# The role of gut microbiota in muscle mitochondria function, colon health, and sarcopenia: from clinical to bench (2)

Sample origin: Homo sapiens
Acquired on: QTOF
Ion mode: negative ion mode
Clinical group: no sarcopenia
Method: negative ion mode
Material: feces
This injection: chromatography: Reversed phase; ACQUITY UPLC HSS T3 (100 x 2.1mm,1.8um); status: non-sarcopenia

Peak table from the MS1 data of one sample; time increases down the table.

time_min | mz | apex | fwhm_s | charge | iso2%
4.77 | 533.310 | 3.8e2 | 2 | - | -
4.78 | 149.061 | 4.1e2 | 2 | - | -
4.78 | 189.957 | 3.0e2 | 6 | - | -
4.78 | 317.102 | 3.6e2 | 2 | - | -
4.78 | 981.015 | 3.6e2 | 8 | - | -
4.79 | 556.239 | 8.6e2 | 3 | - | -
4.79 | 454.128 | 6.5e2 | 4 | - | -
4.79 | 479.264 | 4.4e2 | 2 | - | -
4.79 | 359.154 | 4.3e2 | 3 | - | -
4.79 | 336.155 | 3.7e2 | 4 | - | -
4.79 | 915.515 | 3.2e2 | 2 | - | -
4.80 | 357.157 | 1.1e3 | 3 | - | -
4.80 | 355.142 | 1.0e3 | 3 | - | -
4.80 | 913.505 | 6.3e2 | 3 | - | -
4.80 | 321.177 | 5.4e2 | 3 | - | -
4.81 | 384.176 | 9.2e2 | 4 | - | -
4.81 | 417.132 | 5.5e2 | 2 | - | -
4.81 | 307.166 | 4.0e2 | 4 | - | -
4.82 | 291.171 | 8.0e2 | 4 | - | -
4.82 | 500.239 | 4.9e2 | 4 | - | -
4.82 | 337.164 | 4.5e2 | 6 | - | -
4.83 | 983.989 | 3.2e2 | 10 | - | -
4.83 | 345.228 | 2.4e2 | 5 | - | -
4.84 | 470.229 | 7.1e2 | 3 | - | -
4.84 | 238.108 | 5.2e2 | 3 | - | -
4.84 | 215.129 | 3.7e2 | 12 | - | -
4.84 | 158.847 | 3.2e2 | 5 | - | -
4.85 | 341.066 | 4.9e2 | 3 | - | -
4.85 | 437.972 | 4.0e2 | 4 | - | -
4.86 | 343.082 | 8.2e2 | 3 | - | -
4.86 | 596.305 | 5.0e2 | 3 | - | -
4.86 | 179.841 | 4.0e2 | 62 | - | -
4.87 | 170.885 | 4.7e2 | 10 | - | -
4.87 | 127.871 | 2.6e2 | 7 | - | -
4.88 | 475.945 | 5.2e2 | 4 | - | -
4.88 | 358.092 | 5.1e2 | 6 | - | -
4.88 | 222.831 | 4.9e2 | 27 | - | -
4.88 | 473.947 | 4.7e2 | 4 | - | -
4.88 | 113.097 | 7.2e2 | 35 | - | -
4.88 | 358.151 | 4.9e2 | 3 | - | -
4.88 | 427.100 | 4.7e2 | 5 | - | -
4.88 | 384.041 | 3.9e2 | 2 | - | -
4.88 | 479.227 | 3.4e2 | 2 | - | -
4.89 | 351.081 | 5.0e2 | 5 | - | -
4.89 | 113.989 | 3.1e2 | 7 | - | -
4.90 | 293.138 | 4.2e2 | 3 | - | -
4.90 | 505.315 | 3.6e2 | 2 | - | -
4.90 | 173.012 | 3.4e2 | 4 | - | -
4.91 | 363.942 | 3.5e2 | 5 | - | -
4.92 | 193.087 | 1.2e3 | 3 | - | -
4.92 | 297.134 | 5.5e2 | 3 | - | -
4.92 | 470.229 | 4.2e2 | 4 | - | -
4.92 | 349.175 | 4.0e2 | 4 | - | -
4.92 | 194.956 | 3.3e2 | 9 | - | -
4.92 | 258.819 | 3.2e2 | 6 | - | -
4.93 | 502.254 | 5.9e2 | 3 | - | -
4.93 | 609.327 | 3.9e2 | 13 | - | -
4.93 | 195.771 | 3.2e2 | 4 | - | -
4.93 | 110.984 | 2.9e2 | 4 | - | -
4.93 | 391.176 | 2.8e2 | 2 | - | -
4.94 | 138.020 | 1.1e3 | 14 | - | -
4.94 | 367.176 | 5.1e2 | 3 | - | -
4.94 | 247.097 | 4.5e2 | 2 | - | -
4.95 | 472.244 | 8.0e2 | 2 | - | -
4.95 | 516.892 | 7.0e2 | 3 | - | -
4.96 | 450.023 | 1.1e3 | 4 | - | -
4.96 | 257.166 | 7.4e2 | 5 | - | -
4.96 | 289.192 | 7.2e2 | 6 | - | -
4.96 | 333.181 | 6.5e2 | 6 | - | -
4.96 | 139.112 | 5.0e2 | 2 | - | -
4.96 | 401.184 | 4.8e2 | 6 | - | -
4.96 | 388.034 | 2.8e2 | 2 | - | -
4.97 | 147.002 | 9.3e2 | 3 | - | -
4.97 | 320.084 | 6.0e2 | 3 | - | -
4.97 | 195.003 | 4.5e2 | 3 | - | -
4.97 | 254.949 | 3.2e2 | 4 | - | -
4.97 | 78.959 | 3.1e2 | 15 | - | -
4.98 | 544.274 | 4.4e2 | 3 | - | -
4.98 | 528.248 | 5.5e2 | 2 | - | -
4.98 | 517.255 | 5.1e2 | 3 | - | -
4.98 | 319.190 | 3.7e2 | 3 | - | -
4.98 | 241.145 | 3.6e2 | 4 | - | -
5.00 | 413.163 | 6.1e2 | 5 | - | -
5.00 | 981.015 | 3.3e2 | 5 | - | -
5.01 | 391.870 | 6.2e2 | 3 | - | -
5.01 | 255.065 | 5.4e2 | 2 | - | -
5.01 | 211.946 | 3.3e2 | 4 | - | -
5.02 | 226.026 | 1.2e3 | 4 | - | -
5.02 | 217.850 | 4.2e2 | 16 | - | -
5.03 | 272.020 | 8.1e2 | 5 | - | -
5.03 | 210.949 | 3.9e2 | 3 | - | -
5.03 | 256.822 | 3.6e2 | 13 | - | -
5.03 | 170.885 | 3.2e2 | 6 | - | -
5.03 | 363.943 | 2.9e2 | 4 | - | -
5.03 | 103.920 | 2.8e2 | 5 | - | -
5.03 | 273.170 | 6.8e2 | 8 | - | -
5.03 | 183.103 | 4.6e2 | 2 | - | -
5.05 | 983.989 | 3.9e2 | 15 | - | -
5.07 | 319.948 | 1.2e3 | 4 | - | -
5.07 | 357.922 | 1.1e3 | 4 | - | -
